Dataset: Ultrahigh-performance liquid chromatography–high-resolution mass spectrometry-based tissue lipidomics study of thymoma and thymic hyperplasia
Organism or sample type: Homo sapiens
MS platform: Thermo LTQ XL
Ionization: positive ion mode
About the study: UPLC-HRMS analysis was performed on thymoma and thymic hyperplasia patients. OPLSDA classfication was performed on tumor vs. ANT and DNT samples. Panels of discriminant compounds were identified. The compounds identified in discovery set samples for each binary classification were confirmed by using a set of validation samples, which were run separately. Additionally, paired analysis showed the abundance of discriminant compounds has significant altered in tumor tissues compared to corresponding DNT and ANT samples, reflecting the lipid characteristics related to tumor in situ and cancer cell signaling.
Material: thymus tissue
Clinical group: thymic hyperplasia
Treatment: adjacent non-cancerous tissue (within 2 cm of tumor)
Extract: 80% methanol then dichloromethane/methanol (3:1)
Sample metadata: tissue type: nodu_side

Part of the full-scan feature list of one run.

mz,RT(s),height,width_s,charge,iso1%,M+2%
211.092,977,2.1e3,17,-,-,-
310.310,977,1.9e3,24,-,-,-
283.645,977,1.8e3,7,-,-,-
505.436,978,2.4e3,11,-,-,-
359.011,978,2.4e3,8,-,-,-
191.095,978,1.9e3,10,-,-,-
759.645,978,1.8e3,10,-,-,-
700.625,979,6.2e3,19,-,-,-
225.149,979,5.0e3,23,-,-,-
384.313,979,4.3e3,31,-,-,-
871.757,979,3.6e3,11,-,-,-
431.418,979,3.2e3,12,-,-,-
151.061,979,2.1e3,20,-,-,-
174.113,979,1.9e3,12,-,-,-
480.415,979,1.9e3,8,-,-,-
472.420,979,1.6e3,6,-,-,-
925.804,980,5.2e3,20,-,-,-
133.105,980,4.5e3,20,-,-,-
797.660,980,3.8e3,18,-,-,-
785.661,980,3.8e3,18,-,-,-
406.338,980,3.5e3,6,-,-,-
189.087,980,3.1e3,37,-,-,-
823.681,980,2.8e3,16,-,-,-
198.294,980,2.5e3,63,-,-,-
450.297,980,2.4e3,16,-,-,-
130.086,981,7.5e3,25,-,-,-
801.636,981,3.7e3,16,1,67,-
966.158,981,3.6e3,20,-,-,-
384.391,981,3.4e3,21,-,-,-
430.398,981,3.3e3,22,-,-,-
139.058,981,2.8e3,6,-,-,-
146.081,981,2.6e3,14,-,-,-
197.129,981,2.5e3,7,-,-,-
147.055,981,2.3e3,11,-,-,-
844.737,982,5.0e3,18,1,76,-
428.341,982,3.6e3,13,-,-,-
384.396,982,2.4e3,10,-,-,-
296.186,982,2.3e3,25,-,-,-
729.660,982,2.2e3,13,-,-,-
315.483,982,2.2e3,19,-,-,-
303.289,982,2.1e3,25,-,-,-
138.091,983,4.3e3,26,-,-,-
782.732,983,4.0e3,6,-,-,-
701.630,983,2.6e3,15,-,-,-
431.384,983,2.5e3,16,-,-,-
885.756,983,2.4e3,13,-,-,-
786.666,983,2.2e3,12,-,-,-
800.309,984,4.5e3,20,-,-,-
898.768,984,4.3e3,12,-,-,-
827.652,984,3.6e3,17,1,57,-
228.990,984,2.5e3,44,-,-,-
458.402,984,2.2e3,26,-,-,-
200.077,985,7.4e3,9,-,-,-
811.677,985,5.1e3,14,-,-,-
870.754,985,4.9e3,17,-,-,-
387.356,985,3.0e3,6,-,-,-
901.728,985,2.9e3,15,-,-,-
198.131,985,2.6e3,58,-,-,-
286.927,985,2.5e3,15,-,-,-
352.321,985,2.3e3,20,-,-,-
524.625,985,1.8e3,6,-,-,-
429.432,986,6.4e3,5,-,-,-
430.420,986,2.9e3,8,-,-,-
950.799,986,2.6e3,22,-,-,-
406.318,986,2.3e3,18,-,-,-
234.947,986,2.2e3,7,-,-,-
141.138,986,2.2e3,9,-,-,-
144.102,987,4.4e3,14,-,-,-
130.122,987,2.8e3,22,-,-,-
708.723,987,2.6e3,7,-,-,-
430.394,987,2.5e3,9,-,-,-
125.032,987,2.1e3,9,-,-,-
137.071,987,1.9e3,16,-,-,-
773.661,988,5.2e3,11,1,45,-
384.400,988,3.8e3,20,-,-,-
209.097,988,3.3e3,19,-,-,-
789.638,988,2.8e3,17,-,-,-
858.753,988,2.8e3,14,-,-,-
156.138,988,2.5e3,7,-,-,-
966.143,989,4.0e3,7,-,-,-
161.107,989,2.9e3,50,-,-,-
190.098,989,2.9e3,9,-,-,-
294.577,989,2.1e3,10,-,-,-
281.267,989,1.7e3,13,-,-,-
850.771,990,4.8e3,10,-,-,-
152.070,990,4.3e3,19,-,-,-
315.478,990,2.5e3,6,-,-,-
339.338,990,2.4e3,10,-,-,-
271.227,990,2.4e3,11,-,-,-
241.539,990,2.3e3,7,-,-,-
197.129,990,2.0e3,12,-,-,-
302.306,990,2.0e3,14,-,-,-
283.450,990,1.9e3,7,-,-,-
386.360,991,5.0e3,9,-,-,-
919.713,991,4.8e3,11,-,-,-
166.086,991,3.4e3,28,-,-,-
425.373,991,3.3e3,48,-,-,-
924.783,991,2.4e3,9,-,-,-
359.011,991,2.4e3,12,-,-,-
765.577,991,2.3e3,13,-,-,-
132.113,991,2.2e3,16,-,-,-
1183.016,991,2.0e3,11,-,-,-
825.692,992,7.2e3,15,1,55,-
815.651,992,5.6e3,13,1,59,-
893.697,992,4.4e3,14,-,-,-
948.858,992,3.8e3,10,1,74,-
115.086,992,3.1e3,9,-,-,-
337.330,992,2.9e3,23,-,-,-
135.002,992,2.3e3,21,-,-,-
811.769,992,2.1e3,7,-,-,-
128.081,992,2.0e3,18,-,-,-
362.150,992,2.0e3,6,-,-,-
181.102,992,1.9e3,13,-,-,-
877.724,993,5.0e3,14,1,56,-
922.842,993,3.7e3,17,1,66,-
186.149,993,3.5e3,45,-,-,-
128.070,993,3.2e3,50,-,-,-
498.462,993,3.0e3,76,-,-,-
362.326,993,2.5e3,29,-,-,-
302.934,993,1.9e3,7,-,-,-
371.316,993,1.5e3,10,-,-,-
894.810,994,5.7e3,12,-,-,-
824.758,994,4.1e3,14,-,-,-
296.259,994,2.9e3,39,-,-,-
129.102,994,2.4e3,30,-,-,-
867.680,994,2.4e3,7,-,-,-
903.739,995,6.5e3,14,1,54,-
841.666,995,6.2e3,13,-,-,-
158.081,995,2.7e3,13,-,-,-
656.582,995,2.5e3,44,-,-,-
430.372,995,2.3e3,17,-,-,-
174.055,995,2.2e3,6,-,-,-
384.323,996,7.4e3,16,1,25,-
920.717,996,3.7e3,9,-,-,-
121.118,996,3.7e3,7,-,-,-
256.176,996,2.9e3,26,-,-,-
339.335,997,4.9e3,13,-,-,-
787.678,997,4.6e3,13,-,-,-
851.707,997,3.9e3,17,-,-,-
404.313,997,3.7e3,53,-,-,-
894.701,997,3.1e3,11,-,-,-
453.387,997,2.8e3,26,-,-,-
294.982,997,2.4e3,18,-,-,-
147.055,997,2.3e3,10,-,-,-
188.128,997,2.1e3,16,-,-,-
200.164,997,1.9e3,7,-,-,-
838.773,998,4.6e3,15,-,-,-
383.337,998,4.1e3,24,-,-,-
966.098,998,3.9e3,15,-,-,-
117.138,998,3.6e3,10,-,-,-
874.767,998,3.3e3,7,-,-,-
384.404,998,3.0e3,14,-,-,-
200.084,998,3.0e3,14,-,-,-
172.076,998,2.8e3,50,-,-,-
241.527,998,2.6e3,15,-,-,-
466.400,998,2.4e3,5,-,-,-
778.726,998,1.5e3,7,-,-,-
385.361,999,5.9e3,14,-,-,-
429.432,999,4.8e3,28,-,-,-
876.811,999,3.4e3,4,-,-,-
406.339,999,3.3e3,11,-,-,-
664.456,999,3.1e3,14,-,-,-
839.708,1000,6.2e3,12,-,-,-
224.956,1000,5.2e3,37,-,-,-
362.327,1000,3.3e3,30,-,-,-
213.006,1000,2.4e3,7,-,-,-
237.088,1000,2.3e3,7,-,-,-
429.445,1000,2.2e3,8,-,-,-
792.842,1000,1.6e3,10,-,-,-
829.666,1001,5.8e3,12,1,42,-
430.423,1001,3.7e3,7,-,-,-
473.397,1001,3.6e3,16,-,-,-
426.321,1001,3.0e3,51,-,-,-
788.680,1001,2.9e3,13,-,-,-
803.651,1001,2.7e3,13,-,-,-
384.299,1001,2.6e3,22,-,-,-
100.075,1002,5.2e3,9,-,-,-
855.682,1002,4.5e3,11,1,54,-
864.790,1002,4.4e3,11,-,-,-
384.392,1002,3.6e3,17,-,-,-
286.927,1002,3.0e3,10,-,-,-
1197.035,1002,2.9e3,8,-,-,-
406.317,1002,2.9e3,8,-,-,-
391.273,1002,2.6e3,7,-,-,-
769.691,1002,2.5e3,11,-,-,-
952.818,1002,2.2e3,12,-,-,-
628.550,1002,1.6e3,5,-,-,-
829.681,1003,3.8e3,12,-,-,-
111.055,1003,3.6e3,155,-,-,-
430.420,1003,3.4e3,14,-,-,-
105.070,1003,2.4e3,8,-,-,-
384.308,1004,4.7e3,30,-,-,-
840.711,1004,3.3e3,10,-,-,-
522.596,1004,2.8e3,13,-,-,-
684.613,1004,2.0e3,17,-,-,-
450.318,1005,3.5e3,25,-,-,-
197.129,1005,2.7e3,6,-,-,-
185.173,1005,2.6e3,31,-,-,-
414.269,1005,2.3e3,13,-,-,-
1185.034,1005,1.5e3,9,-,-,-
428.388,1006,5.1e3,6,-,-,-
736.541,1006,3.7e3,35,-,-,-
886.784,1006,2.6e3,14,-,-,-
424.301,1007,2.8e3,15,-,-,-
142.050,1007,2.4e3,21,-,-,-
174.055,1007,2.4e3,8,-,-,-
430.371,1007,2.1e3,21,-,-,-
294.982,1007,2.1e3,11,-,-,-
492.404,1007,1.8e3,11,-,-,-
429.379,1008,7.4e3,18,-,-,-
387.357,1008,3.4e3,29,-,-,-
315.463,1008,2.6e3,15,-,-,-
209.097,1008,2.5e3,11,-,-,-
801.692,1009,6.7e3,15,-,-,-
852.792,1009,6.2e3,12,-,-,-
817.666,1009,5.4e3,11,1,43,-
180.081,1009,3.1e3,36,-,-,-
384.303,1009,2.8e3,22,-,-,-
100.090,1009,2.8e3,8,-,-,-
340.339,1009,2.8e3,7,-,-,-
740.676,1009,2.3e3,15,-,-,-
114.055,1009,2.2e3,9,-,-,-
384.288,1009,2.1e3,8,-,-,-
301.126,1010,5.5e3,23,-,-,-
132.065,1010,2.7e3,15,-,-,-
180.160,1010,1.7e3,12,-,-,-
182.165,1011,4.1e3,30,-,-,-
300.202,1011,3.2e3,61,-,-,-
102.135,1011,2.4e3,26,-,-,-
869.698,1012,7.4e3,13,1,70,-
843.682,1012,6.2e3,17,1,63,-
802.696,1012,3.6e3,13,-,-,-
892.795,1012,2.8e3,5,-,-,-
471.421,1012,2.1e3,12,-,-,-
113.071,1012,2.0e3,10,-,-,-
115.086,1012,2.0e3,8,-,-,-
334.311,1012,1.6e3,9,-,-,-
921.729,1013,6.3e3,13,1,79,-
916.831,1013,3.0e3,16,-,-,-
888.813,1013,2.7e3,10,-,-,-
298.347,1013,2.6e3,39,-,-,-
432.414,1013,2.6e3,7,-,-,-
270.207,1013,2.1e3,21,-,-,-
139.058,1014,3.8e3,29,-,-,-
881.745,1014,2.6e3,10,-,-,-
214.180,1014,2.4e3,19,-,-,-
359.011,1014,2.0e3,8,-,-,-
294.577,1014,1.7e3,6,-,-,-
105.069,1015,2.2e3,14,-,-,-
841.723,1016,7.4e3,12,1,76,-
428.392,1016,4.7e3,6,-,-,-
406.320,1016,3.7e3,10,-,-,-
445.399,1016,3.6e3,28,-,-,-
151.097,1016,3.5e3,7,-,-,-
472.447,1016,2.8e3,21,-,-,-
325.220,1016,2.7e3,16,-,-,-
326.269,1016,2.4e3,56,-,-,-
188.128,1016,2.2e3,22,-,-,-
294.206,1016,2.0e3,5,-,-,-
357.356,1016,2.0e3,15,-,-,-
815.708,1017,6.4e3,13,1,64,-
857.698,1017,4.3e3,14,-,-,-
867.739,1017,4.1e3,14,-,-,-
200.074,1017,2.2e3,11,-,-,-
121.129,1017,2.1e3,11,-,-,-
466.399,1017,2.1e3,13,-,-,-
615.574,1017,2.0e3,6,-,-,-
430.420,1018,4.6e3,13,-,-,-
966.073,1018,4.1e3,17,-,-,-
896.769,1018,3.6e3,13,-,-,-
314.269,1018,2.9e3,32,-,-,-
144.081,1018,2.5e3,10,-,-,-
344.227,1018,2.4e3,14,-,-,-
204.123,1018,1.9e3,14,-,-,-
430.424,1019,2.9e3,9,-,-,-
883.712,1019,2.3e3,11,-,-,-
792.849,1019,2.2e3,7,-,-,-
128.070,1019,2.2e3,18,-,-,-
144.102,1020,5.5e3,14,-,-,-
831.683,1020,3.3e3,13,-,-,-
136.061,1020,3.2e3,16,-,-,-
858.701,1020,2.5e3,8,-,-,-
682.486,1020,2.5e3,60,-,-,-
160.133,1020,1.9e3,14,-,-,-
200.164,1020,1.8e3,7,-,-,-
339.336,1021,4.3e3,7,-,-,-
430.398,1021,3.6e3,22,-,-,-
216.159,1021,3.5e3,59,-,-,-
101.096,1021,2.2e3,6,-,-,-
191.095,1021,2.1e3,29,-,-,-
130.122,1022,3.2e3,13,-,-,-
458.402,1022,2.8e3,20,-,-,-
171.067,1022,2.8e3,25,-,-,-
429.239,1022,2.5e3,40,-,-,-
302.306,1022,2.3e3,36,-,-,-
234.947,1022,2.1e3,13,-,-,-
429.455,1022,2.0e3,10,-,-,-
156.138,1023,2.0e3,6,-,-,-
384.299,1024,2.5e3,11,-,-,-
354.337,1024,2.4e3,8,-,-,-
656.581,1024,2.3e3,11,-,-,-
180.160,1024,2.1e3,7,-,-,-
197.128,1024,1.9e3,23,-,-,-
908.790,1025,3.7e3,11,-,-,-
125.071,1025,3.1e3,31,-,-,-
488.393,1025,3.1e3,10,-,-,-
920.830,1025,2.6e3,8,-,-,-
414.270,1025,2.5e3,11,-,-,-
429.444,1025,2.4e3,20,-,-,-
1047.796,1025,2.4e3,13,-,-,-
383.400,1025,2.3e3,13,-,-,-
198.294,1025,2.2e3,11,-,-,-
142.086,1025,1.7e3,7,-,-,-
209.154,1026,3.5e3,15,-,-,-
846.702,1026,2.4e3,9,-,-,-
190.098,1026,1.9e3,8,-,-,-
106.950,1026,1.8e3,6,-,-,-
829.723,1027,6.0e3,15,1,77,-
800.311,1027,4.4e3,23,-,-,-
250.972,1027,4.0e3,52,-,-,-
425.373,1027,3.7e3,11,-,-,-
132.065,1027,3.6e3,7,-,-,-
429.342,1027,3.6e3,16,-,-,-
119.106,1027,2.8e3,4,-,-,-
310.311,1027,2.8e3,15,-,-,-
113.071,1027,2.6e3,13,-,-,-
146.081,1027,2.4e3,23,-,-,-
299.258,1027,1.6e3,11,-,-,-
119.089,1028,5.8e3,4,-,-,-
505.435,1028,3.8e3,14,-,-,-
384.308,1028,3.4e3,12,-,-,-
362.151,1028,3.0e3,12,-,-,-
522.595,1028,2.3e3,5,-,-,-
806.726,1028,2.0e3,7,-,-,-
338.321,1029,4.3e3,27,-,-,-
384.391,1029,3.4e3,11,-,-,-
384.393,1029,3.1e3,13,-,-,-
231.179,1029,2.7e3,19,-,-,-
720.553,1029,2.6e3,58,-,-,-
319.304,1029,2.5e3,44,-,-,-
709.525,1030,3.9e3,10,-,-,-
845.698,1030,3.9e3,14,-,-,-
843.739,1030,3.1e3,12,-,-,-
256.176,1030,2.9e3,21,-,-,-
286.927,1030,2.3e3,8,-,-,-
472.447,1030,2.2e3,11,-,-,-
209.097,1030,2.1e3,5,-,-,-
474.399,1030,2.0e3,7,-,-,-
856.757,1031,4.3e3,7,-,-,-
618.281,1031,3.2e3,6,-,-,-
808.775,1031,3.0e3,12,-,-,-
241.518,1031,2.9e3,6,-,-,-
357.320,1031,2.6e3,19,-,-,-
142.050,1031,2.1e3,9,-,-,-
314.269,1031,1.9e3,7,-,-,-
123.127,1031,1.7e3,10,-,-,-
966.063,1032,4.0e3,6,-,-,-
868.824,1032,3.6e3,4,-,-,-
270.316,1032,2.1e3,15,-,-,-
283.839,1032,1.9e3,25,-,-,-
200.084,1033,6.0e3,4,-,-,-
429.428,1033,4.8e3,12,-,-,-
340.349,1033,3.7e3,26,-,-,-
174.055,1033,2.8e3,18,-,-,-
844.746,1033,2.4e3,7,-,-,-
956.864,1033,2.1e3,13,-,-,-
885.730,1033,2.0e3,8,-,-,-
429.434,1034,4.6e3,36,-,-,-
152.071,1034,4.4e3,23,-,-,-
800.322,1034,4.2e3,5,-,-,-
916.829,1034,3.5e3,11,-,-,-
430.393,1034,3.0e3,11,-,-,-
664.456,1034,3.0e3,39,-,-,-
494.430,1034,2.1e3,8,-,-,-
859.716,1034,1.7e3,10,-,-,-
284.295,1035,4.2e3,27,-,-,-
450.318,1035,3.3e3,29,-,-,-
384.296,1035,3.2e3,27,-,-,-
385.334,1035,3.1e3,24,-,-,-
339.325,1035,1.9e3,7,-,-,-
643.606,1035,1.8e3,21,-,-,-
809.741,1036,3.3e3,16,-,-,-
125.986,1036,2.8e3,11,-,-,-
189.087,1036,2.4e3,33,-,-,-
416.393,1036,2.3e3,14,-,-,-
142.086,1036,1.6e3,9,-,-,-
385.362,1037,5.4e3,23,-,-,-
834.791,1037,3.2e3,8,-,-,-
194.118,1037,2.6e3,21,-,-,-
298.347,1037,2.3e3,19,-,-,-
857.760,1037,2.3e3,7,-,-,-
274.257,1037,1.8e3,12,-,-,-
336.311,1037,1.8e3,18,-,-,-
429.359,1038,5.5e3,21,-,-,-
428.393,1038,3.5e3,24,-,-,-
143.154,1038,2.8e3,16,-,-,-
125.032,1038,2.7e3,11,-,-,-
294.982,1038,2.7e3,27,-,-,-
149.023,1038,2.5e3,15,-,-,-
791.673,1038,2.1e3,8,-,-,-
